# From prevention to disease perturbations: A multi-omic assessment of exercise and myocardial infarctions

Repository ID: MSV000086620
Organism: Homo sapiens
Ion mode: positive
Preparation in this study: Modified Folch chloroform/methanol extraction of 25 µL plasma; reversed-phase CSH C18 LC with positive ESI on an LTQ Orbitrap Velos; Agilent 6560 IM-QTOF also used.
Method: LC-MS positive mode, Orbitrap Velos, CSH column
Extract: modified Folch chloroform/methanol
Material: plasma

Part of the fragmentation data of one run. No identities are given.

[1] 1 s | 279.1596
mz:149.0232 y:999, mz:239.9207 y:79
mz:229.9231 y:67, mz:220.9719 y:39
mz:156.9496 y:35, mz:180.8932 y:34
mz:220.8896 y:32, mz:249.9079 y:27
mz:260.8488 y:24, mz:128.9556 y:23

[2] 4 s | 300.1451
mz:283.1802 y:999, mz:282.2421 y:945
mz:242.1870 y:639, mz:214.8369 y:344
mz:243.2088 y:225, mz:165.1690 y:189
mz:281.3282 y:184, mz:195.2172 y:138
mz:210.9926 y:119, mz:200.2149 y:119
mz:269.2331 y:119, mz:106.1047 y:113
mz:227.0539 y:106, mz:103.0848 y:89
mz:236.1011 y:85, mz:254.0974 y:82
mz:222.1483 y:73, mz:226.2037 y:71

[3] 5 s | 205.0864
mz:149.0597 y:999, mz:146.8825 y:536
mz:186.9106 y:325, mz:163.0848 y:260
mz:159.0168 y:180, mz:177.1427 y:155
mz:81.0022 y:61, mz:116.0310 y:36
mz:162.1703 y:34

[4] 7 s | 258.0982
mz:240.1929 y:999, mz:241.0811 y:407
mz:172.9458 y:247, mz:141.1668 y:202
mz:217.1833 y:168, mz:198.2384 y:161
mz:222.0686 y:153, mz:158.9250 y:138
mz:239.1816 y:134, mz:226.0550 y:116
mz:197.2185 y:98, mz:155.1107 y:69
mz:135.1054 y:50

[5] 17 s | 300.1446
mz:283.2259 y:999, mz:254.3058 y:446
mz:240.0782 y:354, mz:190.1099 y:273
mz:143.0056 y:252, mz:297.2502 y:251
mz:269.0086 y:228, mz:196.0102 y:227
mz:256.3198 y:219, mz:242.0862 y:190
mz:222.2109 y:188, mz:270.3095 y:179
mz:267.0931 y:162, mz:240.8549 y:156
mz:237.7267 y:147, mz:263.2747 y:135
mz:232.1003 y:107, mz:168.0282 y:101

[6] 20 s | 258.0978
mz:241.1869 y:999, mz:240.2875 y:575
mz:211.1873 y:202, mz:214.0812 y:190
mz:215.1414 y:170, mz:198.0657 y:164
mz:200.0765 y:163, mz:168.2050 y:110
mz:239.2424 y:95, mz:140.9863 y:72
mz:180.1332 y:67, mz:158.0665 y:63
mz:159.0866 y:54, mz:231.0153 y:51

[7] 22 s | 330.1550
mz:186.1870 y:999, mz:312.2706 y:765
mz:244.9915 y:677, mz:313.1327 y:538
mz:211.0634 y:508, mz:270.1553 y:387
mz:311.2918 y:377, mz:207.1417 y:327
mz:145.1429 y:263, mz:254.0246 y:214
mz:271.1198 y:214, mz:286.1546 y:186
mz:187.2023 y:175, mz:164.9370 y:168
mz:179.1909 y:121, mz:217.1596 y:118
mz:274.1579 y:110, mz:288.8086 y:103

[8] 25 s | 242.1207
mz:157.0435 y:999, mz:224.9040 y:947
mz:224.1593 y:929, mz:196.2325 y:558
mz:108.0273 y:440, mz:200.1559 y:395
mz:182.0824 y:167, mz:168.2012 y:162
mz:214.1549 y:130, mz:153.0939 y:105
mz:184.1508 y:103, mz:214.7631 y:73
mz:217.0100 y:67, mz:212.1025 y:63
mz:197.1742 y:46

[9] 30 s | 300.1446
mz:283.2289 y:999, mz:282.2078 y:941
mz:272.1051 y:426, mz:242.0739 y:346
mz:199.0231 y:258, mz:258.9502 y:240
mz:166.9213 y:179, mz:239.0032 y:153
mz:264.2415 y:148, mz:243.0277 y:142
mz:241.2575 y:118, mz:265.1052 y:99
mz:183.0461 y:96, mz:180.9538 y:85
mz:199.9983 y:84, mz:202.1581 y:73
mz:239.9942 y:71, mz:152.9688 y:71

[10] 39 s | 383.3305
mz:365.1787 y:999, mz:322.8386 y:247
mz:157.1140 y:206, mz:285.0863 y:182
mz:243.2292 y:144, mz:247.1955 y:134
mz:299.1389 y:132, mz:327.1493 y:118
mz:339.2537 y:108, mz:366.1823 y:107
mz:324.1442 y:103, mz:341.0285 y:92
mz:325.0362 y:73, mz:189.1048 y:70
mz:346.9726 y:68, mz:109.1423 y:66
mz:295.0694 y:62, mz:301.0714 y:59

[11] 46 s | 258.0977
mz:241.0294 y:999, mz:240.0975 y:908
mz:239.1396 y:464, mz:172.1950 y:378
mz:198.9822 y:340, mz:198.0877 y:218
mz:213.1755 y:206, mz:132.0690 y:159
mz:216.7820 y:113, mz:137.0947 y:103
mz:176.1444 y:86, mz:182.1125 y:78
mz:181.1718 y:72, mz:199.7972 y:68
mz:129.0725 y:62, mz:201.0947 y:60
mz:230.1513 y:50, mz:173.0671 y:43

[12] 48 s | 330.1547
mz:244.9119 y:999, mz:186.0824 y:687
mz:165.0034 y:570, mz:271.0406 y:366
mz:211.1498 y:346, mz:269.9747 y:326
mz:313.2748 y:300, mz:212.1716 y:264
mz:145.0876 y:264, mz:272.2227 y:239
mz:247.8621 y:227, mz:187.1340 y:213
mz:128.9982 y:204, mz:207.1214 y:187
mz:228.1150 y:187, mz:276.2940 y:158
mz:227.1252 y:145, mz:285.1809 y:141

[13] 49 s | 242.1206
mz:181.9234 y:999, mz:224.1215 y:800
mz:196.1818 y:497, mz:170.1731 y:363
mz:199.1994 y:337, mz:156.1677 y:287
mz:225.0739 y:285, mz:186.1390 y:249
mz:214.1233 y:246, mz:156.9665 y:239
mz:183.0005 y:171, mz:123.0884 y:154
mz:166.9195 y:152, mz:121.0276 y:108
mz:108.0092 y:91, mz:114.1183 y:83
mz:225.8199 y:70, mz:200.0606 y:57

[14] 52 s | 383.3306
mz:383.3289 y:999, mz:365.3127 y:612
mz:327.1985 y:140, mz:322.9948 y:128
mz:285.0956 y:117, mz:298.0677 y:95
mz:324.8802 y:90, mz:157.1054 y:81
mz:137.1385 y:69, mz:324.0089 y:69
mz:298.9461 y:69, mz:366.2323 y:69
mz:337.7997 y:68, mz:337.1731 y:59
mz:239.2348 y:50, mz:301.1895 y:50
mz:311.0398 y:42, mz:309.2519 y:38

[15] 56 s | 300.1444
mz:282.9899 y:999, mz:282.1121 y:292
mz:255.0396 y:252, mz:232.0355 y:212
mz:264.1363 y:155, mz:157.0844 y:137
mz:227.9839 y:130, mz:164.8763 y:129
mz:214.9659 y:108, mz:131.0116 y:93
mz:267.8377 y:91, mz:265.2509 y:91
mz:237.9139 y:74, mz:200.1263 y:72
mz:230.9649 y:68, mz:199.0438 y:63
mz:255.9994 y:50, mz:184.9849 y:48

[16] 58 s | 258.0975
mz:241.0880 y:999, mz:240.2471 y:632
mz:199.1268 y:199, mz:222.0310 y:197
mz:228.8571 y:185, mz:214.1702 y:174
mz:223.0840 y:166, mz:197.9893 y:153
mz:217.0681 y:144, mz:197.1535 y:120
mz:183.0845 y:96, mz:213.1252 y:94
mz:106.0586 y:88, mz:167.9894 y:83
mz:231.9198 y:82, mz:104.0078 y:78
mz:234.9864 y:76, mz:239.1104 y:76

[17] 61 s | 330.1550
mz:186.0966 y:999, mz:313.0483 y:896
mz:312.0878 y:687, mz:211.0906 y:644
mz:272.1293 y:641, mz:271.0338 y:455
mz:244.9161 y:396, mz:272.8537 y:292
mz:129.0168 y:259, mz:289.0089 y:232
mz:270.1235 y:210, mz:134.1770 y:198
mz:213.1122 y:168, mz:201.1896 y:164
mz:210.0854 y:163, mz:289.9268 y:158
mz:311.2666 y:156, mz:164.8963 y:149

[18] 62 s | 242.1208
mz:225.2269 y:999, mz:224.2367 y:890
mz:196.1121 y:847, mz:156.9471 y:782
mz:183.2175 y:341, mz:184.0291 y:220
mz:155.1125 y:200, mz:185.0373 y:160
mz:186.0233 y:147, mz:152.9715 y:126
mz:189.1184 y:120, mz:152.0111 y:100
mz:119.0705 y:75

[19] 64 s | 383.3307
mz:365.2694 y:999, mz:324.9608 y:193
mz:327.1807 y:183, mz:157.0927 y:182
mz:322.8384 y:175, mz:284.8749 y:146
mz:295.2170 y:91, mz:366.3194 y:90
mz:163.1826 y:89, mz:347.2061 y:89
mz:211.2558 y:87, mz:301.0258 y:87
mz:299.0898 y:79, mz:337.2126 y:69
mz:298.0081 y:69, mz:189.1808 y:68
mz:292.8799 y:63, mz:257.2514 y:62

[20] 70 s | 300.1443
mz:283.1941 y:999, mz:282.1727 y:791
mz:272.3290 y:479, mz:241.9597 y:379
mz:256.1507 y:341, mz:254.2945 y:306
mz:214.9321 y:134, mz:258.1880 y:113
mz:240.1186 y:102, mz:167.9596 y:85
mz:174.1484 y:84, mz:216.2705 y:84
mz:264.8630 y:82, mz:239.2884 y:81
mz:240.7710 y:80, mz:281.2932 y:71
mz:200.0330 y:69, mz:271.1840 y:65

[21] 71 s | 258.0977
mz:240.1982 y:999, mz:241.1077 y:488
mz:172.8139 y:107, mz:226.2244 y:94
mz:239.2071 y:81, mz:229.1772 y:80
mz:228.0751 y:80, mz:197.1539 y:72
mz:223.0049 y:63, mz:193.9092 y:55
mz:184.9231 y:52, mz:168.1757 y:43
mz:221.8013 y:39, mz:230.0016 y:28

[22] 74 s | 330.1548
mz:244.8989 y:999, mz:186.1361 y:849
mz:313.2224 y:761, mz:272.1179 y:499
mz:210.9521 y:453, mz:258.9986 y:444
mz:284.1877 y:363, mz:248.9844 y:362
mz:247.9463 y:322, mz:252.9546 y:287
mz:184.1583 y:284, mz:254.1437 y:279
mz:187.0188 y:246, mz:128.9875 y:217
mz:271.2268 y:215, mz:295.2275 y:195
mz:258.0825 y:187, mz:272.9316 y:169

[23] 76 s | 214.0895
mz:196.2414 y:999, mz:197.1851 y:387
mz:158.0302 y:325, mz:157.0849 y:217
mz:156.1277 y:204, mz:170.1659 y:156
mz:128.1485 y:69, mz:186.2030 y:62
mz:126.1474 y:54

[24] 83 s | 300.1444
mz:282.3004 y:999, mz:241.2171 y:376
mz:283.2483 y:332, mz:257.3142 y:247
mz:243.1634 y:140, mz:242.1155 y:115
mz:194.0981 y:114, mz:171.1031 y:114
mz:225.0063 y:113, mz:133.1647 y:108
mz:215.0441 y:101, mz:168.0232 y:82
mz:258.0842 y:82, mz:178.1652 y:81
mz:143.9609 y:78, mz:280.2537 y:78
mz:90.0738 y:77, mz:200.1738 y:76

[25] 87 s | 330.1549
mz:211.0326 y:999, mz:311.8854 y:948
mz:185.9689 y:684, mz:313.0025 y:570
mz:270.1529 y:529, mz:247.8914 y:515
mz:244.9835 y:437, mz:272.0474 y:392
mz:294.0638 y:322, mz:207.1233 y:319
mz:219.1072 y:297, mz:224.0405 y:294
mz:203.1012 y:275, mz:289.0562 y:267
mz:164.9675 y:219, mz:248.9427 y:209
mz:286.1544 y:201, mz:288.2129 y:196

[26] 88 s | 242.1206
mz:224.1569 y:999, mz:196.2241 y:504
mz:225.2259 y:361, mz:156.9468 y:330
mz:182.0020 y:320, mz:201.1777 y:179
mz:150.0961 y:167, mz:197.9223 y:166
mz:180.9323 y:137, mz:183.1788 y:123
mz:223.0961 y:75, mz:214.1666 y:62
mz:179.1001 y:60, mz:162.9752 y:54
mz:188.1682 y:53, mz:139.1819 y:51
mz:81.0980 y:45, mz:239.0299 y:42

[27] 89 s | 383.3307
mz:365.1483 y:999, mz:366.0975 y:204
mz:322.9402 y:192, mz:284.7903 y:176
mz:324.9236 y:151, mz:157.1062 y:131
mz:347.0866 y:125, mz:327.1368 y:116
mz:247.1970 y:85, mz:163.0684 y:81
mz:338.9179 y:75, mz:320.9581 y:72
mz:81.0792 y:70, mz:355.3044 y:67
mz:271.1276 y:66, mz:323.9539 y:62
mz:350.9049 y:59, mz:298.2229 y:58

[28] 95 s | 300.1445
mz:282.1350 y:999, mz:283.0542 y:900
mz:258.2336 y:357, mz:226.1212 y:198
mz:270.1283 y:182, mz:239.8787 y:179
mz:156.9578 y:166, mz:214.9637 y:164
mz:97.0567 y:161, mz:240.9841 y:147
mz:188.2114 y:127, mz:121.1025 y:88
mz:238.1393 y:84, mz:243.9876 y:82
mz:169.0591 y:68, mz:281.1303 y:66
mz:204.8951 y:65, mz:219.1934 y:65

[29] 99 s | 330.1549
mz:312.3737 y:999, mz:313.1709 y:865
mz:245.0504 y:772, mz:186.1131 y:719
mz:211.0325 y:626, mz:270.0276 y:558
mz:145.0765 y:492, mz:252.9726 y:413
mz:254.1016 y:396, mz:311.2650 y:377
mz:284.0319 y:329, mz:270.9463 y:328
mz:184.0192 y:295, mz:73.0842 y:234
mz:286.9825 y:233, mz:272.0121 y:221
mz:286.0242 y:214, mz:294.9866 y:202

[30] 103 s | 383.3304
mz:365.2946 y:999, mz:327.0266 y:277
mz:366.2983 y:259, mz:324.8378 y:232
mz:322.9338 y:212, mz:346.9549 y:187
mz:247.2015 y:184, mz:163.1832 y:164
mz:284.9774 y:118, mz:253.0355 y:109
mz:298.9848 y:75, mz:157.1267 y:69
mz:271.2812 y:59, mz:135.1547 y:57
mz:217.2268 y:55, mz:208.8900 y:54
mz:136.9793 y:54, mz:339.0049 y:54

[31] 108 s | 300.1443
mz:283.2276 y:999, mz:282.0463 y:760
mz:241.1176 y:495, mz:84.0497 y:307
mz:271.2534 y:213, mz:199.0627 y:206
mz:257.2107 y:173, mz:253.3080 y:171
mz:232.1770 y:157, mz:211.0619 y:150
mz:243.1487 y:98, mz:240.2343 y:82
mz:171.1540 y:82, mz:181.0097 y:75
mz:107.9016 y:74, mz:215.7678 y:74
mz:193.1719 y:74, mz:256.2101 y:72

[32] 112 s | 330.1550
mz:185.9926 y:999, mz:313.1443 y:731
mz:269.9462 y:578, mz:312.1549 y:467
mz:272.2819 y:439, mz:288.9868 y:408
mz:211.0196 y:391, mz:248.0740 y:385
mz:258.2160 y:322, mz:270.9484 y:297
mz:294.1642 y:281, mz:244.9291 y:230
mz:145.1658 y:217, mz:218.0627 y:182
mz:272.9687 y:151, mz:157.1184 y:143
mz:128.9600 y:136, mz:252.2835 y:128

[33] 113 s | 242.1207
mz:224.1734 y:999, mz:198.0746 y:580
mz:182.0743 y:515, mz:200.0641 y:353
mz:157.0081 y:223, mz:81.0754 y:218
mz:201.0404 y:211, mz:197.1128 y:192
mz:106.0829 y:157, mz:206.1918 y:95
mz:122.0930 y:92, mz:214.1413 y:79
mz:114.1486 y:56

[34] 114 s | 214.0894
mz:196.2291 y:999, mz:158.0011 y:682
mz:197.1402 y:589, mz:136.1499 y:381
mz:157.0444 y:221, mz:179.0403 y:164
mz:172.2003 y:128, mz:136.9506 y:110
mz:87.0903 y:90, mz:173.1029 y:86
mz:123.0824 y:77, mz:168.1149 y:70
mz:178.0304 y:55

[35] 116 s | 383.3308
mz:365.2397 y:999, mz:366.1634 y:272
mz:323.0025 y:259, mz:284.8745 y:148
mz:325.0359 y:139, mz:327.1457 y:113
mz:299.0501 y:99, mz:163.1843 y:93
mz:157.1954 y:90, mz:340.6917 y:85
mz:211.2230 y:82, mz:355.2189 y:76
mz:297.8261 y:74, mz:338.9689 y:65
mz:347.0653 y:60, mz:337.3169 y:55
mz:81.0981 y:53, mz:195.2057 y:52

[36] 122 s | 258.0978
mz:240.1611 y:999, mz:216.9530 y:721
mz:241.1968 y:710, mz:214.1054 y:249
mz:211.9335 y:194, mz:198.2038 y:187
mz:173.1158 y:116, mz:129.1683 y:107
mz:234.9196 y:91, mz:170.1707 y:90
mz:199.2051 y:72, mz:152.0596 y:68
mz:216.1013 y:60

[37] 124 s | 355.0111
mz:308.9899 y:999, mz:336.9458 y:627
mz:294.9878 y:517, mz:292.9644 y:428
mz:247.0598 y:147, mz:311.0377 y:146
mz:239.0633 y:83, mz:265.0135 y:30

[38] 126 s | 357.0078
mz:310.9699 y:999, mz:338.9557 y:576
mz:296.8949 y:556, mz:294.9572 y:440
mz:313.0038 y:151, mz:247.1574 y:135
mz:310.0197 y:127, mz:338.0181 y:116
mz:295.9430 y:75, mz:241.0549 y:75
mz:293.9001 y:55, mz:312.0587 y:49
mz:297.9816 y:39, mz:266.8985 y:26
mz:309.0744 y:22

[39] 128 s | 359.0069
mz:313.0052 y:999, mz:341.0727 y:914
mz:297.0181 y:509, mz:298.9718 y:488
mz:340.0496 y:246, mz:312.0071 y:226
mz:298.0414 y:195, mz:247.1205 y:158
mz:296.0914 y:129, mz:315.0681 y:113
mz:338.9719 y:102, mz:314.1435 y:86
mz:243.0345 y:59, mz:342.0711 y:55
mz:269.0596 y:33, mz:239.1401 y:33
mz:311.2067 y:32, mz:248.1766 y:29

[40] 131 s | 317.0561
mz:271.0052 y:999, mz:299.0113 y:759
mz:288.9795 y:434, mz:298.1408 y:74
mz:259.1753 y:21

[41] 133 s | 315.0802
mz:297.1217 y:999, mz:255.1943 y:333
mz:287.1052 y:308, mz:187.1039 y:291
mz:269.1982 y:266, mz:131.1065 y:132
mz:257.0933 y:129, mz:300.1997 y:128
mz:298.0903 y:110, mz:182.0619 y:105
mz:271.1344 y:98, mz:296.2259 y:93
mz:283.1613 y:51, mz:279.2807 y:46
mz:212.0771 y:36, mz:268.2083 y:30
mz:247.9749 y:30, mz:274.1715 y:30

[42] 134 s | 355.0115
mz:308.9790 y:999, mz:337.0415 y:632
mz:294.9526 y:539, mz:292.9477 y:432
mz:336.3107 y:197, mz:323.1197 y:142
mz:311.1260 y:128, mz:247.0527 y:104
mz:297.0867 y:96, mz:239.0184 y:78
mz:265.0735 y:67, mz:310.3223 y:54
mz:294.0661 y:48, mz:281.2304 y:34
mz:229.1227 y:34, mz:250.9203 y:34
mz:217.2105 y:26, mz:319.1271 y:24

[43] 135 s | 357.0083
mz:339.0843 y:999, mz:311.0139 y:850
mz:325.2058 y:508, mz:297.0221 y:475
mz:340.1583 y:419, mz:338.1630 y:336
mz:295.0523 y:282, mz:310.1334 y:229
mz:348.8174 y:173, mz:324.2051 y:166
mz:347.9366 y:149, mz:103.9526 y:138
mz:312.2577 y:129, mz:313.0994 y:126
mz:315.2218 y:115, mz:314.2635 y:115
mz:247.1689 y:115, mz:184.1163 y:103

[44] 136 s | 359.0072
mz:341.1889 y:999, mz:299.1125 y:531
mz:342.2273 y:286, mz:270.0372 y:213
mz:340.3304 y:175, mz:313.0764 y:148
mz:315.2009 y:74, mz:298.1105 y:72
mz:326.2144 y:67, mz:296.9781 y:61
mz:327.1471 y:57, mz:224.1866 y:56
mz:323.1585 y:55, mz:182.1307 y:50
mz:312.2154 y:44, mz:296.0833 y:41
mz:316.1520 y:38, mz:124.1079 y:33

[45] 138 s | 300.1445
mz:283.1266 y:999, mz:282.1330 y:522
mz:256.0395 y:228, mz:254.1492 y:200
mz:255.0927 y:124, mz:281.2402 y:124
mz:271.1257 y:114, mz:272.1495 y:97
mz:268.2286 y:63, mz:253.1284 y:56
mz:239.1333 y:53, mz:285.0302 y:48
mz:228.2047 y:44, mz:176.0428 y:41
mz:226.1924 y:38

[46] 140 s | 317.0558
mz:299.0824 y:999, mz:271.0254 y:684
mz:298.0782 y:474, mz:289.1327 y:437
mz:201.0319 y:235, mz:270.3102 y:200
mz:288.1005 y:186, mz:256.1093 y:151
mz:122.1588 y:132, mz:285.1746 y:97
mz:257.0762 y:81, mz:301.1854 y:79
mz:281.1284 y:73, mz:131.0993 y:54
mz:259.2447 y:51, mz:300.0911 y:39
mz:273.1396 y:37, mz:199.0706 y:33

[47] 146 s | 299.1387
mz:281.1070 y:999, mz:198.9915 y:522
mz:267.2626 y:377, mz:253.1449 y:289
mz:282.1757 y:262, mz:255.2371 y:246
mz:239.1087 y:218, mz:271.2556 y:208
mz:207.1916 y:207, mz:263.2719 y:199
mz:157.0752 y:165, mz:252.1414 y:159
mz:221.1849 y:152, mz:179.0712 y:143
mz:254.1510 y:137, mz:264.2632 y:136
mz:217.1089 y:126, mz:134.0071 y:115

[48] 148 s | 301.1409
mz:283.0965 y:999, mz:255.1149 y:594
mz:257.2526 y:330, mz:269.1700 y:299
mz:245.2028 y:274, mz:284.2162 y:239
mz:241.2039 y:89, mz:183.1369 y:68
mz:256.2171 y:52, mz:270.1586 y:50
mz:258.2357 y:40, mz:171.0627 y:39
mz:221.1186 y:37, mz:265.2000 y:34
mz:259.1316 y:34, mz:272.0721 y:34
mz:219.0626 y:33, mz:203.1837 y:32

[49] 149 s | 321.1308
mz:321.1347 y:999, mz:277.1496 y:367
mz:303.1418 y:338, mz:233.0299 y:215
mz:238.9484 y:187, mz:195.1577 y:140
mz:289.1694 y:139, mz:261.1828 y:123
mz:302.1835 y:94, mz:275.1022 y:65
mz:262.8022 y:54, mz:259.2993 y:47
mz:187.0659 y:46, mz:177.1397 y:45
mz:247.1222 y:42, mz:136.1291 y:38
mz:205.0841 y:37, mz:169.0696 y:34

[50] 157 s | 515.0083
mz:186.9954 y:999, mz:268.9984 y:498
mz:104.9921 y:330

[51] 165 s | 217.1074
mz:199.0687 y:999, mz:173.0903 y:986
mz:155.0697 y:889, mz:111.0490 y:125
mz:129.0284 y:87

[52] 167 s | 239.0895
mz:221.0842 y:999, mz:133.0731 y:579
mz:177.1382 y:214, mz:151.1804 y:142
mz:207.1510 y:118, mz:181.1343 y:112
mz:203.2033 y:111, mz:193.1250 y:98
mz:179.2015 y:94, mz:195.2371 y:93
mz:169.0412 y:70, mz:165.1912 y:66
mz:211.2414 y:42, mz:194.1088 y:28
mz:147.1832 y:28, mz:72.9652 y:26
mz:106.1199 y:21

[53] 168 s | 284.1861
mz:266.1462 y:999, mz:284.1849 y:500
mz:160.0314 y:388, mz:116.0424 y:367
mz:267.1611 y:296, mz:224.2089 y:137
mz:252.1574 y:109, mz:256.1594 y:95
mz:133.1435 y:92, mz:253.1148 y:74
mz:226.9532 y:70, mz:248.1811 y:67
mz:240.8037 y:66, mz:207.1964 y:59
mz:171.1441 y:51, mz:237.1592 y:49
mz:249.1841 y:46, mz:177.2159 y:46

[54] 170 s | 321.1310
mz:303.2006 y:999, mz:302.3639 y:537
mz:195.1089 y:391, mz:289.1934 y:366
mz:275.0409 y:338, mz:261.2382 y:318
mz:239.0595 y:311, mz:263.1407 y:295
mz:187.1300 y:259, mz:259.2325 y:253
mz:304.2262 y:238, mz:277.1335 y:228
mz:177.1877 y:167, mz:288.1324 y:135
mz:191.0801 y:123, mz:272.2680 y:121
mz:284.2819 y:99, mz:260.2724 y:98

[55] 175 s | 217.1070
mz:199.1138 y:999, mz:155.0799 y:698
mz:173.0730 y:658, mz:111.1231 y:72
mz:158.1175 y:64, mz:176.1674 y:61
mz:189.2026 y:39, mz:200.1744 y:28
mz:129.1136 y:26

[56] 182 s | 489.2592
mz:471.0677 y:999, mz:453.2007 y:253
mz:457.2656 y:247, mz:431.0735 y:247
mz:429.0559 y:242, mz:404.1319 y:211
mz:415.1316 y:188, mz:443.1541 y:169
mz:444.9630 y:154, mz:480.9417 y:149
mz:477.5532 y:111, mz:430.2961 y:103
mz:472.2315 y:101, mz:444.0468 y:95
mz:328.2153 y:87, mz:447.0759 y:80
mz:337.9113 y:75, mz:281.0855 y:74

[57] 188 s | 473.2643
mz:437.1110 y:999, mz:455.1453 y:893
mz:415.1109 y:452, mz:435.2453 y:385
mz:412.8882 y:301, mz:436.2562 y:272
mz:414.0178 y:208, mz:454.1123 y:184
mz:390.9277 y:137, mz:441.1467 y:136
mz:456.2320 y:82, mz:417.1862 y:80
mz:438.1188 y:76, mz:412.2043 y:74
mz:429.3228 y:65, mz:387.8595 y:62
mz:416.2867 y:61, mz:440.3322 y:61

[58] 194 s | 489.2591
mz:415.1620 y:999, mz:416.1860 y:903
mz:471.2021 y:536, mz:453.2970 y:227
mz:470.5583 y:219, mz:430.9520 y:182
mz:472.1715 y:175, mz:429.1190 y:144
mz:119.1265 y:137, mz:406.8365 y:115
mz:404.0805 y:103, mz:457.2477 y:103
mz:404.9645 y:100, mz:391.1198 y:91
mz:481.4677 y:91, mz:430.1550 y:86
mz:401.0546 y:73, mz:327.1796 y:72

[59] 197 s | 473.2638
mz:415.3058 y:999, mz:428.4006 y:263
mz:455.3671 y:263, mz:316.1818 y:167
mz:440.3736 y:166, mz:437.4362 y:161
mz:395.4698 y:91, mz:411.0138 y:78
mz:426.2017 y:74, mz:357.3671 y:70
mz:430.3868 y:68, mz:339.8051 y:60
mz:245.2299 y:56, mz:296.2784 y:55
mz:175.1847 y:46, mz:441.3466 y:46
mz:387.9352 y:44, mz:375.2054 y:42

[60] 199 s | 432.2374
mz:415.2095 y:999, mz:414.4259 y:124
mz:320.9737 y:43, mz:401.3008 y:31
mz:119.1614 y:30, mz:134.9615 y:28
mz:413.6653 y:27, mz:322.9820 y:25
mz:347.0204 y:23, mz:371.9959 y:22

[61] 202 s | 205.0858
mz:205.0877 y:999, mz:164.9206 y:451
mz:178.9602 y:182, mz:188.0712 y:159
mz:187.1118 y:110, mz:162.9292 y:99
mz:201.8180 y:97, mz:163.1115 y:91
mz:124.0998 y:61, mz:171.9825 y:58
mz:109.1183 y:56

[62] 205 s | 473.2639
mz:415.2621 y:999, mz:413.1239 y:294
mz:411.4223 y:289, mz:437.3718 y:282
mz:399.4089 y:220, mz:387.0859 y:199
mz:401.1920 y:177, mz:307.0868 y:175
mz:322.2071 y:159, mz:388.1678 y:149
mz:338.2480 y:138, mz:441.2926 y:130
mz:179.1355 y:91, mz:393.2878 y:81
mz:236.1401 y:80, mz:417.1376 y:70
mz:253.1860 y:67, mz:368.7887 y:59

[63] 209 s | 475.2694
mz:415.1812 y:999, mz:416.2624 y:928
mz:325.1254 y:310, mz:303.1006 y:274
mz:457.2283 y:216, mz:351.3425 y:193
mz:194.9784 y:162, mz:417.2373 y:162
mz:437.3214 y:155, mz:456.3864 y:148
mz:119.1151 y:117, mz:443.2801 y:115
mz:389.8301 y:114, mz:393.2454 y:108
mz:458.1562 y:90, mz:402.7758 y:87
mz:438.7720 y:87, mz:341.1929 y:77

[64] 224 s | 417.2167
mz:119.0975 y:999, mz:120.0834 y:570
mz:296.1451 y:168, mz:295.1183 y:111
mz:127.0155 y:82, mz:278.1106 y:56
mz:133.0255 y:51, mz:91.0204 y:39
mz:277.1278 y:30, mz:134.0792 y:30
mz:116.9554 y:26, mz:128.0778 y:22
mz:280.2553 y:20

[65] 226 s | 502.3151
mz:415.1508 y:999, mz:485.3394 y:158
mz:484.2511 y:66, mz:425.3033 y:57
mz:397.2042 y:51, mz:264.2596 y:49
mz:280.3144 y:46, mz:442.4406 y:36
mz:119.0697 y:35, mz:416.7118 y:34
mz:368.2015 y:34, mz:295.1313 y:27
mz:493.9339 y:27, mz:483.4920 y:22
mz:370.1154 y:21

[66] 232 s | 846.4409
mz:828.6086 y:999, mz:811.0784 y:702
mz:430.9942 y:696, mz:761.2278 y:624
mz:453.0854 y:618, mz:829.6833 y:543
mz:432.1488 y:501, mz:815.8869 y:381
mz:454.1772 y:380, mz:694.4969 y:369
mz:748.2515 y:368, mz:788.3615 y:362
mz:783.3749 y:357, mz:827.3015 y:352
mz:805.2766 y:324, mz:803.1735 y:322
mz:786.0735 y:312, mz:712.4930 y:307

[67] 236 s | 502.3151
mz:415.2258 y:999, mz:485.3434 y:115
mz:484.4584 y:83, mz:467.3015 y:57
mz:295.2260 y:56, mz:483.4487 y:49
mz:368.1881 y:40, mz:119.1259 y:37
mz:264.2863 y:37, mz:457.3065 y:37
mz:416.2638 y:31, mz:281.0897 y:29
mz:493.8876 y:23, mz:397.2885 y:20

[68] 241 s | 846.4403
mz:828.4965 y:999, mz:437.1934 y:965
mz:787.3638 y:766, mz:761.1015 y:759
mz:432.3295 y:743, mz:827.4948 y:733
mz:454.3074 y:721, mz:431.0878 y:695
mz:788.4972 y:683, mz:536.0197 y:654
mz:810.3267 y:576, mz:728.5609 y:571
mz:712.4042 y:537, mz:573.4625 y:464
mz:786.4395 y:429, mz:453.2264 y:429
mz:783.9217 y:418, mz:438.4498 y:383

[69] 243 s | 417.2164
mz:119.0860 y:999, mz:120.0323 y:619
mz:296.0331 y:179, mz:295.0746 y:96
mz:126.9811 y:69, mz:278.0264 y:51
mz:133.0105 y:50, mz:91.0682 y:33
mz:277.0562 y:32, mz:134.0157 y:31
mz:127.9764 y:26, mz:280.1227 y:23
mz:248.0933 y:22

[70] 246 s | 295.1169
mz:133.0435 y:999, mz:277.0812 y:837
mz:151.0141 y:228, mz:97.0178 y:178
mz:127.0259 y:142, mz:145.0515 y:106
mz:228.9778 y:56, mz:108.9814 y:29
mz:247.0846 y:27

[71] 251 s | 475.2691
mz:415.1678 y:999, mz:416.1385 y:714
mz:341.0537 y:139, mz:303.1442 y:112
mz:119.1534 y:86, mz:457.2521 y:70
mz:195.0398 y:64, mz:417.1869 y:59
mz:427.0847 y:56, mz:444.4245 y:47
mz:429.1863 y:45, mz:398.2845 y:35
mz:318.9071 y:34, mz:359.1289 y:31
mz:311.2827 y:31, mz:251.0926 y:25
mz:438.3319 y:23, mz:313.2823 y:20

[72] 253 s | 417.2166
mz:119.0854 y:999, mz:120.0885 y:634
mz:235.7664 y:67, mz:164.8933 y:64
mz:362.7008 y:60, mz:181.8784 y:55

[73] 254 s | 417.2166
mz:119.0564 y:999, mz:120.0338 y:603
mz:296.0609 y:164, mz:295.0567 y:90
mz:126.9645 y:65, mz:133.0129 y:46
mz:278.0974 y:41, mz:121.0369 y:40
mz:297.0804 y:37, mz:133.9852 y:35
mz:91.0441 y:32, mz:277.0240 y:25
mz:128.0541 y:23, mz:279.0792 y:23
mz:260.0992 y:21, mz:280.1849 y:21
mz:248.1090 y:21

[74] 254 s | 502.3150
mz:119.0854 y:999, mz:264.2686 y:358
mz:336.3705 y:184, mz:373.9352 y:171
mz:121.0261 y:164, mz:444.2400 y:145
mz:109.9208 y:142, mz:364.2997 y:139
mz:275.9104 y:135, mz:234.0301 y:132
mz:179.0621 y:123
